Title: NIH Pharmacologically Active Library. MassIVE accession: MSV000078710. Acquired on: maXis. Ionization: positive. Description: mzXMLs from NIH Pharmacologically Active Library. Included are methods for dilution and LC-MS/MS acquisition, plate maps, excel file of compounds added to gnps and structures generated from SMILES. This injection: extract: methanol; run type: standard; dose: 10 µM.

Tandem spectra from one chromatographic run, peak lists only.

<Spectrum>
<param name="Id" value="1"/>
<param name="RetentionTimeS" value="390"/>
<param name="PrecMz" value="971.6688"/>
<Mz>118.9733 264.8969 288.9362 304.2930 306.2176 309.2103 309.2516 311.2572 369.1431 398.7253 403.0210 428.2812 454.1563 543.2205 593.1548 672.1778 685.4397 685.5098 686.4348 687.4463 688.4292 875.7267</Mz>
<height>14 13 12 19 17 15 11 26 12 11 12 11 12 13 16 18 100 22 68 12 16 14</height>
</Spectrum>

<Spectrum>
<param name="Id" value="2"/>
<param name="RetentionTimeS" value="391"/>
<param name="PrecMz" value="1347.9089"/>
<Mz>506.0502 685.4354 686.4371 687.4375 688.4450 689.7478</Mz>
<height>2 100 63 14 4 2</height>
</Spectrum>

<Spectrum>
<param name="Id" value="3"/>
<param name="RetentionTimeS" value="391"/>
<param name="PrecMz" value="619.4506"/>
<Mz>200.9369 241.9573 252.8889 266.1845 331.0897 349.1880 362.1445 390.7104 415.3605 437.2355 473.2834 480.3281 494.8393 512.5089 524.7009 538.4116 539.9922 555.8409 556.4651 561.4671 608.1295 617.4857</Mz>
<height>58 90 83 71 75 69 63 71 63 65 63 100 79 71 71 60 87 90 63 69 63 60</height>
</Spectrum>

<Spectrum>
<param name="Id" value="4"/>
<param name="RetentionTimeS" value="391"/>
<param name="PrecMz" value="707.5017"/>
<Mz>133.0843 192.9380 251.0596 276.9020 278.1553 395.2674 422.3502 431.2189 439.2086 440.2174 441.2244 495.2613 513.8434 532.2089 551.3275 607.3876 608.3896 608.6744 677.2392 677.8712 683.9371 707.4934</Mz>
<height>20 27 19 19 27 19 19 28 54 17 18 65 21 22 25 18 17 19 27 17 20 100</height>
</Spectrum>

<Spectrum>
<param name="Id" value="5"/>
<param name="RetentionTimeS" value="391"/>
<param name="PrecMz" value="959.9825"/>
<Mz>158.9637 189.0488 219.8587 244.1822 252.8793 292.0979 295.1422 295.1707 297.1264 297.2496 298.2218 298.2459 301.1505 302.1979 372.0820 657.6696 685.4279 685.5152 687.4811 740.0010 784.2488 800.7379</Mz>
<height>29 24 26 27 41 45 37 28 28 24 35 24 34 27 26 25 100 33 32 27 25 26</height>
</Spectrum>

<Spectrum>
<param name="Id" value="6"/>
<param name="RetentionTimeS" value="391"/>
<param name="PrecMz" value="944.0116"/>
<Mz>123.0101 172.1208 255.9237 278.1454 281.1641 299.0197 324.8076 342.8204 345.2495 395.1923 440.2132 517.8440 616.9120 638.9654 679.0947 685.4290 685.5986 829.0306 913.6406 939.6494 941.5844 944.0150</Mz>
<height>31 21 30 31 28 20 26 28 20 25 26 22 22 19 20 100 20 34 19 21 39 23</height>
</Spectrum>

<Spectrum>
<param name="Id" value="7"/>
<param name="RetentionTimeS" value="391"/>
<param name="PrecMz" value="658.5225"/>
<Mz>45.9192 95.0886 132.0440 133.0866 134.0896 192.9408 238.2166 302.0595 307.1029 327.0772 345.0830 363.1678 383.1411 439.0948 439.2000 452.9654 453.8172 454.2838 495.2666 551.3293 607.3756 607.4025</Mz>
<height>16 15 15 17 13 15 13 14 12 15 12 27 43 13 71 14 16 14 100 71 20 19</height>
</Spectrum>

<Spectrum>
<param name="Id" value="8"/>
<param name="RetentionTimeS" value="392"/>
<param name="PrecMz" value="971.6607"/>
<Mz>275.6945 305.1772 305.2433 307.1971 309.1327 310.1544 311.1341 311.2202 311.2534 313.1700 314.1993 334.9615 424.9351 467.2152 505.8353 518.9270 601.1165 685.4360 685.5308 686.4395 687.4285 774.8022</Mz>
<height>16 19 15 14 13 18 14 15 26 15 21 15 15 14 13 14 15 100 14 36 13 20</height>
</Spectrum>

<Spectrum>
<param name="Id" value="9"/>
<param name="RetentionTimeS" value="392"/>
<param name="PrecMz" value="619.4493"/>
<Mz>107.0322 115.9363 131.0783 224.1020 233.1537 233.8228 236.1201 241.9728 327.9573 354.9651 355.1377 359.1773 370.7548 437.2328 438.2260 464.7576 573.5096 587.3766 590.0519 597.5012 613.3973 616.8397</Mz>
<height>46 40 42 42 41 47 42 40 41 48 52 50 50 100 55 56 44 41 41 43 48 45</height>
</Spectrum>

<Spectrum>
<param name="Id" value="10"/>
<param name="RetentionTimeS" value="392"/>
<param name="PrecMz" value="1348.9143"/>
<Mz>334.7356 447.1008 528.2858 545.8771 653.6282 663.3062 685.3290 685.4341 686.4369 687.4440 688.4370 1060.0945</Mz>
<height>2 2 2 2 2 2 3 100 43 10 3 2</height>
</Spectrum>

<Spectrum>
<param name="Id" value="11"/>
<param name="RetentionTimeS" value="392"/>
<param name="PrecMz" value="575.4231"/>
<Mz>159.0465 173.0882 272.8532 285.1831 289.1291 298.9715 302.8001 309.2061 326.8085 356.3013 383.8912 393.2088 406.7977 416.0665 454.4067 459.7383 487.3018 528.3956 531.7727 541.1443 566.4118 571.6237</Mz>
<height>44 63 53 88 46 65 53 49 44 78 56 63 46 57 53 100 69 56 50 44 75 54</height>
</Spectrum>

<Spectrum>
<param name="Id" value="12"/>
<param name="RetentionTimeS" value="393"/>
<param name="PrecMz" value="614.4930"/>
<Mz>133.0869 220.9283 221.7781 241.0202 255.2268 279.9640 281.2075 287.7432 319.2253 322.8663 347.8244 372.0320 373.8385 413.1082 420.4340 428.2071 429.8891 434.8387 529.7552 557.3997 582.8367 588.2693</Mz>
<height>100 69 50 58 60 87 65 69 71 87 85 79 52 87 60 81 62 75 58 54 71 94</height>
</Spectrum>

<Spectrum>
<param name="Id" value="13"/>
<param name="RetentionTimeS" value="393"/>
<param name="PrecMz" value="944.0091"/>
<Mz>158.9637 187.1190 278.1653 279.1387 283.2336 285.1797 285.2064 449.1822 538.7903 580.8492 626.2804 635.4083 640.6971 643.2184 663.4344 685.4393 686.4379 687.4376 688.4363 690.3281 692.4423 726.3772</Mz>
<height>16 22 16 19 17 18 16 17 17 15 16 17 17 19 18 100 53 37 21 16 16 16</height>
</Spectrum>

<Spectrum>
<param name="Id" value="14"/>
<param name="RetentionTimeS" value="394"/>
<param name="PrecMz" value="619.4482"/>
<Mz>242.9611 249.0639 251.1413 319.1361 319.2783 323.8860 340.7852 350.9117 392.2930 410.9303 426.0841 439.1318 451.1495 529.0906 535.2291 552.6166 561.8531 603.4163 617.0942 617.3909 617.5244 619.4444</Mz>
<height>11 10 10 9 9 11 13 10 13 11 10 13 14 10 12 9 11 14 10 19 10 100</height>
</Spectrum>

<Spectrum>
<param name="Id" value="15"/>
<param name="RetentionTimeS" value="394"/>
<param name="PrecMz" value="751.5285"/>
<Mz>120.9876 158.9735 220.9310 265.0748 282.9152 288.9190 383.8089 521.3048 536.6529 647.4344 682.3757 685.4202 686.4335 687.4125 693.3636 697.9568 700.6411 709.3869 710.3517 710.3840 722.0487 751.5265</Mz>
<height>39 44 37 39 36 44 38 39 60 40 51 97 42 93 43 40 48 54 44 39 43 100</height>
</Spectrum>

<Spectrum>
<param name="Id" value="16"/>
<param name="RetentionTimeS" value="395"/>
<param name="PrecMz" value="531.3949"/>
<Mz>146.8161 186.1289 204.9284 219.0592 221.0165 251.1694 254.0290 265.7230 277.1432 284.1751 293.0879 310.8280 314.2163 332.1908 343.8744 349.1729 357.2254 421.0251 509.8079 510.9500 518.4907 528.2847</Mz>
<height>56 64 75 72 55 59 56 72 59 55 64 56 56 55 64 100 55 58 80 58 75 58</height>
</Spectrum>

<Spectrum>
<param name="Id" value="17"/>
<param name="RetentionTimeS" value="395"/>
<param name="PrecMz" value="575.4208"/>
<Mz>103.0241 216.9258 235.0260 247.8872 268.9903 287.8439 288.9254 313.2116 331.1288 392.4109 393.2195 433.6813 440.1955 441.9051 449.2150 494.2628 497.4182 519.2750 539.6766 572.5079 573.0414 573.4083</Mz>
<height>72 74 67 81 60 100 95 70 77 63 65 67 79 74 63 95 86 56 63 77 65 72</height>
</Spectrum>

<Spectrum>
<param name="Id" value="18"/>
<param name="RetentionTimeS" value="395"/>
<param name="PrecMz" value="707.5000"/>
<Mz>133.0680 168.9961 251.0496 256.8505 314.8516 336.8977 368.3627 370.2790 380.2762 383.1501 407.3831 439.1995 453.9222 495.2578 532.1618 600.7054 607.3931 608.4035 658.6485 663.4417 664.4330 707.4982</Mz>
<height>18 20 23 20 25 26 25 20 24 29 18 51 19 46 21 17 41 19 25 31 18 100</height>
</Spectrum>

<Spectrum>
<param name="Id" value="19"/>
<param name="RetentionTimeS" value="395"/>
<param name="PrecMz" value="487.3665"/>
<Mz>109.0635 119.0838 133.0588 157.8987 210.0976 212.1073 226.9439 246.0606 256.8856 266.2716 269.0197 269.1895 290.9486 305.1557 331.7847 346.8592 369.8540 423.8189 443.3581 470.7657 472.2957 485.0897</Mz>
<height>67 72 69 66 91 83 83 100 86 55 66 83 86 55 55 57 59 66 67 76 83 62</height>
</Spectrum>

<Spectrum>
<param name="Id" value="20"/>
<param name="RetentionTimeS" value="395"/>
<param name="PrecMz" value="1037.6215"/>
<Mz>226.0962 249.1893 252.1198 264.1519 265.9697 319.2104 374.2939 375.2518 376.2505 376.3227 425.3076 463.7832 530.1390 685.4310 685.5137 686.4407 686.5875 687.4443 782.7652 815.6962 832.6602 1023.2480</Mz>
<height>14 11 12 13 12 13 14 24 14 54 12 12 12 100 15 35 12 17 16 15 16 14</height>
</Spectrum>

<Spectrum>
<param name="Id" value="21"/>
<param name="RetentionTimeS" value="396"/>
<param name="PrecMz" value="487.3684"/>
<Mz>132.9899 172.9701 176.9240 184.8874 200.8631 204.1428 210.9293 214.9663 216.8965 230.1514 251.0071 256.2480 261.1168 273.9848 309.1356 346.2332 366.1315 371.2908 376.2545 418.0126 470.3254 479.1109</Mz>
<height>89 62 75 78 75 69 73 69 65 65 67 89 78 82 75 76 84 98 93 82 100 69</height>
</Spectrum>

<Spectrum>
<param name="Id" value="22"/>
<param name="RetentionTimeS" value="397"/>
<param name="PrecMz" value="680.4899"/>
<Mz>167.1461 303.0317 310.8983 331.2086 365.2257 371.2448 383.1422 385.1519 391.1740 433.1876 439.2007 440.1991 495.2701 496.2606 551.3273 552.3320 553.3376 607.3964 608.3920 621.7599 663.4623 678.4623</Mz>
<height>18 17 15 16 16 17 52 16 14 14 30 43 100 21 79 41 16 40 20 16 18 15</height>
</Spectrum>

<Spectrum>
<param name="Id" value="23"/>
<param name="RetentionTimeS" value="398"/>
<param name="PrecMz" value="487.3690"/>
<Mz>135.9696 140.1508 147.1210 149.1355 152.1057 160.1173 173.1613 184.8551 224.9009 243.7652 251.0151 254.9023 272.7773 290.8538 297.0471 306.7085 341.2276 432.8524 437.2028 447.2770 467.3909 471.1937</Mz>
<height>54 39 54 100 53 48 42 61 46 41 39 44 40 44 42 39 55 46 39 51 69 48</height>
</Spectrum>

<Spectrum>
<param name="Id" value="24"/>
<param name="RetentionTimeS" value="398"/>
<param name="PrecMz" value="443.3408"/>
<Mz>104.0814 129.9821 147.1182 195.0140 261.1395 264.0322 264.9031 268.7393 279.1017 280.0202 325.1444 326.1284 346.2037 352.6754 353.1783 353.6700 353.7005 354.1740 373.7918 392.4388 396.6768 406.0829</Mz>
<height>27 27 30 28 32 30 30 30 28 30 32 28 29 100 64 35 33 37 30 32 28 34</height>
</Spectrum>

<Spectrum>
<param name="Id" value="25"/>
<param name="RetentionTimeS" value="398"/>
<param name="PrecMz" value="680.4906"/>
<Mz>147.1250 203.0978 327.0821 373.9150 383.1299 406.2313 439.2025 439.2072 441.2112 455.3655 495.2733 495.3611 496.2755 551.3228 552.3283 607.3937 608.3910 622.4304 649.7812 663.4656 674.7337 677.5024</Mz>
<height>22 22 40 27 56 22 62 66 30 22 69 23 58 100 50 86 30 31 23 31 24 25</height>
</Spectrum>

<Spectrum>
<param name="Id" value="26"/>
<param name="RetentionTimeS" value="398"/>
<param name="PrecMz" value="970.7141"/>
<Mz>129.1032 294.0089 305.2870 307.1758 308.1358 309.1309 311.1582 311.2600 343.1258 374.8507 385.1825 401.8946 455.0724 463.9807 682.9268 684.8265 685.4308 686.4326 686.7915 687.4440 687.6315 688.4198</Mz>
<height>10 12 10 10 10 11 13 12 10 12 12 12 10 12 12 11 100 55 10 11 10 10</height>
</Spectrum>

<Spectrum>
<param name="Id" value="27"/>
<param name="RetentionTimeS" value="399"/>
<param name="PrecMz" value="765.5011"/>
<Mz>108.0868 206.9278 219.1772 233.1777 297.9843 327.2076 406.8132 462.8111 495.2504 524.1396 543.7766 547.9617 550.5645 557.8126 560.8110 664.3310 680.1055 685.4354 686.4315 726.3548 751.4023 765.5019</Mz>
<height>13 10 10 14 12 11 10 11 14 11 11 17 12 13 10 19 12 100 14 11 12 57</height>
</Spectrum>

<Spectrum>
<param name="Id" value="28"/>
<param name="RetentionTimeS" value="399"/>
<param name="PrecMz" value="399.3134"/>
<Mz>105.0706 107.0835 119.9564 132.9602 140.9602 156.0610 162.0954 191.1450 230.0821 244.2160 255.0103 264.0221 272.1432 288.1245 297.2049 302.8933 313.7792 349.1801 355.0885 371.2450 397.2518 399.3076</Mz>
<height>13 11 11 18 16 16 19 18 17 15 16 17 13 15 17 12 11 13 17 12 14 100</height>
</Spectrum>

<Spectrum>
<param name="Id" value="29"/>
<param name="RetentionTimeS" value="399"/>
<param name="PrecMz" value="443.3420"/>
<Mz>98.9601 123.0584 145.0441 147.1187 151.1474 157.0844 191.1379 192.1473 207.0622 233.1198 235.0047 264.0465 284.1818 317.1407 340.9869 347.1707 352.6750 353.6720 355.1632 377.2472 395.9594 403.2177</Mz>
<height>42 46 47 53 42 40 66 45 53 41 40 41 46 50 48 48 100 46 44 42 48 43</height>
</Spectrum>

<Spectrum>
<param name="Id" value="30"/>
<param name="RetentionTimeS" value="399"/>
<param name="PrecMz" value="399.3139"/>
<Mz>100.0759 105.0746 119.0795 124.1116 129.9843 147.1199 186.0366 186.0964 200.0966 203.9040 217.1047 241.1371 258.1375 278.0618 279.0982 280.0733 297.2905 306.9035 309.9584 322.8370 339.2068 350.0879</Mz>
<height>59 100 71 63 58 73 61 49 78 71 75 34 46 51 86 93 41 68 81 41 49 53</height>
</Spectrum>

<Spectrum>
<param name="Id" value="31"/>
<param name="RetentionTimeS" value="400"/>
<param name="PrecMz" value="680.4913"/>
<Mz>187.9199 311.2844 371.8087 383.1427 404.9764 439.2035 440.2010 460.2538 468.2042 482.8953 495.2641 496.2533 551.3207 552.3287 553.3152 607.3940 607.4756 608.3951 663.4460 664.4352 677.4642 678.4347</Mz>
<height>16 19 24 66 17 82 29 18 16 20 100 27 76 43 19 53 17 17 18 28 19 21</height>
</Spectrum>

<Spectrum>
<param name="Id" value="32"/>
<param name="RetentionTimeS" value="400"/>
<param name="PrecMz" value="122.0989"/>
<Mz>106.0634 107.0734 120.1003 122.0967</Mz>
<height>100 47 41 52</height>
</Spectrum>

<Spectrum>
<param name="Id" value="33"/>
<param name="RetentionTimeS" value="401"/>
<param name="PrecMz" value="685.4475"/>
<Mz>99.1205 148.1138 172.8810 226.9468 312.9614 383.1340 430.4989 440.2024 442.1935 446.1070 486.6812 487.9245 496.2641 550.8345 571.3985 609.3824 610.0630 626.0845 629.3356 638.7473 682.7958 683.2209</Mz>
<height>67 71 69 63 58 100 68 69 58 58 71 58 88 73 85 73 59 58 67 58 80 62</height>
</Spectrum>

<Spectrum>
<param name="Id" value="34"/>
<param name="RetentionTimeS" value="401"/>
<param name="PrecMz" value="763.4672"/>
<Mz>100.1097 122.0954 329.2480 393.8076 479.6770 503.2856 532.1293 551.3018 552.3022 618.0577 627.1307 664.4685 685.4355 686.4354 687.4169 688.5703 725.3671 744.4343 747.3967 748.4418 760.4850 761.4733</Mz>
<height>31 23 21 19 18 18 18 18 16 17 23 19 100 96 21 20 18 20 20 19 25 18</height>
</Spectrum>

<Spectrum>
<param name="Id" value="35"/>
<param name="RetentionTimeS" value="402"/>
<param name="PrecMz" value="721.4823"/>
<Mz>129.9910 244.9503 296.8992 338.9134 383.1340 439.2057 471.1282 492.9138 495.2578 496.2711 542.5096 551.3087 552.3515 601.6638 607.3757 683.9300 684.8829 685.4373 686.4985 695.6861 703.4442 721.4763</Mz>
<height>6 6 7 8 6 9 10 8 12 7 7 22 13 6 8 7 7 100 6 8 7 13</height>
</Spectrum>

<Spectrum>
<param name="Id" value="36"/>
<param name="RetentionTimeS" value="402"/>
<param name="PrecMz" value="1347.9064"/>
<Mz>685.4360 686.4370 687.4381 688.4349</Mz>
<height>100 44 12 2</height>
</Spectrum>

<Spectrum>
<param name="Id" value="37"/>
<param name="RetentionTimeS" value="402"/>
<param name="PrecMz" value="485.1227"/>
<Mz>124.0941 191.8751 197.0875 197.2160 226.0397 264.9616 273.1293 284.0112 291.1936 301.0674 348.3255 370.2413 381.0924 391.7771 415.4496 465.4700 468.2093 469.2865 482.3059</Mz>
<height>29 43 65 45 49 82 90 84 80 78 57 75 80 69 53 82 37 59 100</height>
</Spectrum>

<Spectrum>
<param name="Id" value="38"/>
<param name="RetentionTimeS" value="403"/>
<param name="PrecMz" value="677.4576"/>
<Mz>147.1155 190.1284 221.8788 261.2201 303.1603 307.1076 327.0747 352.2292 383.1396 383.2050 439.2020 440.2131 460.7373 469.3900 495.2630 496.2661 497.5212 505.1638 551.3278 552.3287 607.3913 663.4585</Mz>
<height>14 14 12 12 11 12 17 12 28 11 87 15 14 14 100 26 12 14 31 30 70 33</height>
</Spectrum>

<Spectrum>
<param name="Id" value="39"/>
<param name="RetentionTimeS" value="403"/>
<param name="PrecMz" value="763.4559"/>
<Mz>100.0124 100.1119 101.1001 229.1022 276.0679 294.9381 301.1400 380.8593 385.1868 411.1969 434.2577 479.7741 522.3327 622.9128 663.4906 664.3008 685.3443 685.4367 686.4323 687.4455 708.0842 727.3482</Mz>
<height>20 29 30 20 26 22 20 19 22 19 22 19 21 26 20 17 17 100 21 17 22 17</height>
</Spectrum>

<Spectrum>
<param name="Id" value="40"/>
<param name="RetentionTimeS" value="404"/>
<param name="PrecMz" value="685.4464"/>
<Mz>135.0850 147.1103 312.8045 314.2847 321.9664 385.1526 437.6769 441.2204 442.2208 443.0415 496.2810 501.0447 532.6141 535.3348 554.3462 555.8092 608.2535 676.9247 682.9283 683.4612 683.5222 685.4377</Mz>
<height>1 1 1 1 1 1 1 1 1 1 2 1 1 1 1 1 1 1 1 1 1 100</height>
</Spectrum>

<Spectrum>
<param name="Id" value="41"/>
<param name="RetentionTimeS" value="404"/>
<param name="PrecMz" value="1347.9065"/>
<Mz>685.4357 686.4382 687.4432 688.4442</Mz>
<height>100 33 13 2</height>
</Spectrum>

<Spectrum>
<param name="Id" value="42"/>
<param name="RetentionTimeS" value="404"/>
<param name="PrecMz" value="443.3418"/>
<Mz>109.1076 119.0909 157.0801 164.9182 191.1347 201.1602 255.1479 263.3159 265.0433 266.0487 271.0978 274.0485 275.0609 322.2772 345.1540 352.6844 353.1839 354.1760 374.4322 395.3197 404.1215 418.0347</Mz>
<height>33 38 34 27 32 27 32 35 29 28 28 29 31 32 38 100 62 46 36 27 36 28</height>
</Spectrum>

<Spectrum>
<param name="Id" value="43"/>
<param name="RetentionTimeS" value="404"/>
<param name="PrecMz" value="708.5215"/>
<Mz>147.1159 246.0367 318.1353 327.0720 353.1347 409.8994 427.3107 439.2059 440.0930 440.2102 441.2420 484.7229 493.5484 495.2656 496.2647 551.3197 607.4047 609.4089 663.3487 663.4598 686.4549 687.4745</Mz>
<height>29 26 26 26 28 29 26 100 26 28 32 26 29 91 28 49 31 34 27 33 29 34</height>
</Spectrum>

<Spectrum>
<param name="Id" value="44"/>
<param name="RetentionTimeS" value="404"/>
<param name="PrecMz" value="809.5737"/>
<Mz>144.0804 147.0917 148.0976 251.0412 397.1143 436.7092 466.8506 479.2828 508.2923 592.2453 610.2184 615.2831 643.2452 647.4822 650.2858 664.3127 682.4299 706.3234 747.3514 747.3895 765.4475 782.4178</Mz>
<height>87 80 100 80 87 74 65 91 61 65 59 67 59 78 63 57 83 74 63 67 69 67</height>
</Spectrum>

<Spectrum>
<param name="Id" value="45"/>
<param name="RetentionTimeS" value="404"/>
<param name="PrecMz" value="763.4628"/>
<Mz>102.0914 141.9241 222.1403 227.9534 303.1403 308.9234 362.1869 419.1259 445.3360 495.1148 565.0912 659.7653 662.4622 664.3230 669.0406 677.5048 685.4402 686.4323 686.4885 687.4302 708.7216 747.4058</Mz>
<height>16 27 15 17 19 17 18 19 20 22 15 19 21 15 21 15 100 51 24 29 16 19</height>
</Spectrum>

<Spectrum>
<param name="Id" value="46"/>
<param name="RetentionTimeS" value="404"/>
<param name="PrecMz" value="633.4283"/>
<Mz>173.1357 203.0759 280.0945 280.9879 290.9193 301.1407 305.7796 308.9304 319.1905 386.1697 412.2601 426.2129 455.7069 500.7418 565.3657 569.2149 587.3972 588.1934 629.9730 631.4425</Mz>
<height>100 80 74 61 63 61 63 20 90 43 59 98 71 55 63 31 69 20 55 69</height>
</Spectrum>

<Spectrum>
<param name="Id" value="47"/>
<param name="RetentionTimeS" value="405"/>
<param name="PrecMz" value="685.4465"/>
<Mz>144.0780 147.1231 158.0119 383.1530 384.1315 417.6522 422.6660 435.1218 458.1148 469.2618 496.2744 497.2703 531.9804 546.3341 551.4166 552.7400 560.2333 586.5436 602.9148 603.5112 674.0868 683.9277</Mz>
<height>55 55 65 66 57 67 57 56 66 56 72 55 100 55 55 55 75 59 61 75 59 56</height>
</Spectrum>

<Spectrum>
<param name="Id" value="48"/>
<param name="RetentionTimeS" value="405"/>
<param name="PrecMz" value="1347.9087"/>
<Mz>685.4361 686.4386 687.4390</Mz>
<height>100 39 14</height>
</Spectrum>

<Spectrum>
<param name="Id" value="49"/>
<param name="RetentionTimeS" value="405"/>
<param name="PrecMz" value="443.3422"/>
<Mz>156.9803 186.9044 187.0051 202.0957 221.2246 222.0146 264.0624 265.0530 276.1447 281.0913 284.1863 287.1263 352.6755 353.1700 353.6707 354.1807 354.6810 374.3012 385.1096 420.1003 422.2406 433.1562</Mz>
<height>43 52 40 45 58 51 43 39 51 40 41 43 72 100 44 41 39 42 51 51 52 39</height>
</Spectrum>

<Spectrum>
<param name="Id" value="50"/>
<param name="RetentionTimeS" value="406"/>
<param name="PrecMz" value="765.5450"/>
<Mz>234.2221 365.8018 374.0702 377.4189 381.1904 495.2724 507.2383 539.8869 551.3091 551.3418 560.7704 608.2681 641.0007 685.4350 685.5217 686.4412 687.4288 729.4233 748.7394 751.4540 763.9559 765.5343</Mz>
<height>12 12 13 9 9 10 10 9 9 12 11 14 11 59 10 33 28 13 11 10 9 100</height>
</Spectrum>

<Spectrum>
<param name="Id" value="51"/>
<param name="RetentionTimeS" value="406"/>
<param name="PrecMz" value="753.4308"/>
<Mz>260.9378 265.9513 335.0823 350.1973 383.1086 401.8161 449.1451 472.8211 540.8538 665.4263 685.4335 686.4343 687.4483 693.3539 698.4534 709.3416 709.3862 710.3870 711.3677 712.4038 713.3815 720.3620</Mz>
<height>23 23 23 22 25 22 24 21 23 21 100 37 31 24 23 24 51 40 51 28 33 21</height>
</Spectrum>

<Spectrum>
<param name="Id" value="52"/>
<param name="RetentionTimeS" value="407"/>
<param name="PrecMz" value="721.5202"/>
<Mz>327.0605 328.0944 375.3216 417.8060 439.1948 439.2217 458.8342 470.6934 495.2599 525.3093 535.5477 551.3302 607.4015 608.3848 663.4579 685.3069 685.4357 686.9139 691.9189 708.9216 717.8576 721.5101</Mz>
<height>10 8 7 8 9 7 8 8 18 9 7 11 9 7 7 9 100 9 7 7 7 96</height>
</Spectrum>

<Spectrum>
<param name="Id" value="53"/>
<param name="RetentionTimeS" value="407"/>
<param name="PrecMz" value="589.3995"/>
<Mz>115.0423 171.0649 184.9284 231.8883 277.9231 301.1401 312.8567 329.1768 330.9413 345.1460 353.8600 397.2207 409.1857 413.2459 418.0257 443.1706 585.9739 589.3931</Mz>
<height>31 23 16 18 20 15 14 15 21 13 21 14 13 19 17 15 23 100</height>
</Spectrum>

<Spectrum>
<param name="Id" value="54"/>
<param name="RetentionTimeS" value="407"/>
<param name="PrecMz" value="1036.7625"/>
<Mz>139.9155 197.9743 227.2504 236.1660 325.8199 373.2693 374.3014 375.1481 375.2448 375.3038 376.3112 377.2558 378.1817 451.7971 495.2733 527.7234 568.9717 582.7024 651.8589 685.4396 686.4356 875.2560</Mz>
<height>8 8 9 8 8 8 100 11 17 34 18 8 8 8 7 8 8 8 8 18 9 7</height>
</Spectrum>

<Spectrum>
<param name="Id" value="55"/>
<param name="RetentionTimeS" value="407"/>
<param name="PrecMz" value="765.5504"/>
<Mz>108.0808 127.0739 184.8905 196.9870 226.9924 310.2045 326.8986 356.2301 405.0294 438.2820 439.2117 569.3135 602.6694 663.2757 685.4266 686.4352 687.3925 719.5436 725.3747 728.3796 741.2144 743.1609</Mz>
<height>25 21 27 19 25 27 22 19 32 27 20 21 25 20 75 100 18 18 21 21 21 20</height>
</Spectrum>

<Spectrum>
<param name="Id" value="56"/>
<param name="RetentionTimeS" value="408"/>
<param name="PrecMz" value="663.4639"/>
<Mz>147.1139 148.1222 251.0470 252.0511 307.1086 327.0771 328.0821 363.1777 383.1404 384.1427 439.2032 440.2060 441.1984 495.2652 496.2695 497.2664 551.3284 552.3323 553.3282 607.3899 608.3934</Mz>
<height>4 2 8 3 6 29 8 3 66 14 69 24 4 100 27 5 31 16 4 17 4</height>
</Spectrum>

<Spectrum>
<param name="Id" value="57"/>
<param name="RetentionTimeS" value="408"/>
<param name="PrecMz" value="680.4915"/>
<Mz>373.1576 383.1432 419.8017 439.2036 440.1976 495.2649 496.2668 497.2502 499.1030 543.1880 551.3290 552.3280 607.3945 608.3951 611.4616 663.0961 663.4382 663.4555 664.4412 665.4711 677.4828 678.4852</Mz>
<height>8 22 8 65 21 72 25 8 8 9 46 26 49 12 9 8 10 12 13 9 100 38</height>
</Spectrum>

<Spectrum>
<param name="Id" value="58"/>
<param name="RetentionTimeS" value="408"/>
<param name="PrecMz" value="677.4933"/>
<Mz>326.7437 327.0751 347.2270 363.1791 383.1352 384.1341 399.2382 430.9585 439.1983 440.2208 495.2632 496.2705 551.3313 552.3289 591.3337 592.9804 607.3879 608.3926 663.4473 664.4553 671.3886 677.4836</Mz>
<height>6 10 7 10 23 11 7 9 42 11 65 20 34 17 6 6 25 9 9 7 6 100</height>
</Spectrum>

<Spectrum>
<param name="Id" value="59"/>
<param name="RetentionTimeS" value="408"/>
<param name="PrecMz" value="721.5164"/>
<Mz>158.9486 175.0366 328.0690 383.0610 383.1270 439.2021 439.2574 440.2102 449.8657 457.7986 495.2693 496.2629 547.8272 551.3381 607.4000 608.4141 648.0379 682.3244 685.4308 686.4651 691.8297 695.1421</Mz>
<height>5 5 5 6 5 7 6 8 5 6 22 8 5 6 10 5 8 5 100 7 5 6</height>
</Spectrum>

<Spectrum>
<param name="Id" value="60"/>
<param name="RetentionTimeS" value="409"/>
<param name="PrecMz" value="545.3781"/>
<Mz>117.1008 121.0665 123.0786 125.0093 129.9823 144.1135 184.8878 193.0790 258.0709 262.2925 272.1304 305.7302 305.8277 378.7145 386.9662 424.1558 427.3673 488.3216 502.5505 517.3684 540.9592 542.4183</Mz>
<height>78 100 60 37 43 50 72 58 75 33 58 32 48 92 77 28 20 62 68 22 40 38</height>
</Spectrum>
